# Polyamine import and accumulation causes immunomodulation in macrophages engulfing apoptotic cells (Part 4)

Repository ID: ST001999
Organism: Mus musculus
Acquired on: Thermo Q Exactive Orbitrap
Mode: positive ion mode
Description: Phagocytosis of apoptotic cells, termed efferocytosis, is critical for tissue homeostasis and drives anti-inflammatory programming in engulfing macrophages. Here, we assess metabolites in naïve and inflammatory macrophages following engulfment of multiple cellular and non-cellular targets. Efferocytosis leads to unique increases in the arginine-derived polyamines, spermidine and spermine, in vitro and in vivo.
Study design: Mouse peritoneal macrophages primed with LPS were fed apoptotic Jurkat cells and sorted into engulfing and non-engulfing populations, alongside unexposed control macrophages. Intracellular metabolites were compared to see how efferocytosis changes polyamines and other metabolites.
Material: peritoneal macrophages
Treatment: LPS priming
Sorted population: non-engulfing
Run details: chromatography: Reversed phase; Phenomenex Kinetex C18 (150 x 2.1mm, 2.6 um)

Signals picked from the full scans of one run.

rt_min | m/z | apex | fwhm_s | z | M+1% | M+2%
4.85 | 98.517 | 4.9e4 | 3 | - | - | -
4.85 | 108.537 | 6.2e4 | 5 | - | - | -
4.85 | 248.900 | 6.0e4 | 5 | - | - | -
4.85 | 152.947 | 5.9e4 | 9 | - | - | -
4.85 | 113.035 | 5.7e4 | 4 | - | - | -
4.85 | 163.940 | 5.7e4 | 3 | - | - | -
4.85 | 116.082 | 5.2e4 | 5 | - | - | -
4.86 | 79.520 | 6.2e4 | 5 | - | - | -
4.86 | 302.914 | 5.9e4 | 3 | - | - | -
4.86 | 111.024 | 7.9e4 | 10 | - | - | -
4.86 | 187.959 | 6.1e4 | 4 | - | - | -
4.86 | 211.169 | 5.8e4 | 11 | - | - | -
4.86 | 117.103 | 5.6e4 | 3 | - | - | -
4.86 | 168.919 | 5.4e4 | 3 | - | - | -
4.86 | 156.138 | 5.4e4 | 4 | - | - | -
4.87 | 114.022 | 8.9e4 | 7 | - | - | -
4.87 | 186.112 | 6.0e4 | 6 | - | - | -
4.87 | 254.948 | 5.6e4 | 5 | - | - | -
4.87 | 102.031 | 5.0e4 | 4 | - | - | -
4.88 | 154.984 | 6.3e4 | 2 | - | - | -
4.88 | 128.046 | 5.8e4 | 5 | - | - | -
4.89 | 102.128 | 8.1e4 | 12 | - | - | -
4.89 | 136.112 | 6.6e4 | 18 | - | - | -
4.89 | 151.075 | 6.3e4 | 12 | - | - | -
4.89 | 104.046 | 5.3e4 | 4 | - | - | -
4.89 | 117.074 | 5.2e4 | 2 | - | - | -
4.90 | 137.096 | 5.6e4 | 9 | - | - | -
4.90 | 182.978 | 1.1e5 | 1 | - | - | -
4.90 | 302.913 | 5.1e4 | 5 | - | - | -
4.90 | 94.006 | 4.8e4 | 6 | - | - | -
4.90 | 186.018 | 4.6e4 | 3 | - | - | -
4.92 | 98.516 | 1.2e5 | 4 | - | - | -
4.92 | 96.056 | 5.8e4 | 2 | - | - | -
4.92 | 145.170 | 4.6e4 | 2 | - | - | -
4.92 | 181.993 | 4.5e4 | 3 | - | - | -
4.92 | 121.101 | 4.8e4 | 2 | - | - | -
4.92 | 114.961 | 4.0e4 | 3 | - | - | -
4.94 | 103.032 | 5.2e4 | 4 | - | - | -
4.94 | 102.031 | 4.9e4 | 5 | - | - | -
4.94 | 144.138 | 4.8e4 | 2 | - | - | -
4.95 | 367.990 | 5.6e4 | 4 | - | - | -
4.95 | 176.952 | 4.9e4 | 4 | - | - | -
4.95 | 171.959 | 4.8e4 | 4 | - | - | -
4.95 | 184.485 | 6.2e4 | 4 | - | - | -
4.95 | 74.099 | 5.4e4 | 1 | - | - | -
4.95 | 248.900 | 4.6e4 | 3 | - | - | -
4.98 | 165.091 | 6.2e4 | 4 | - | - | -
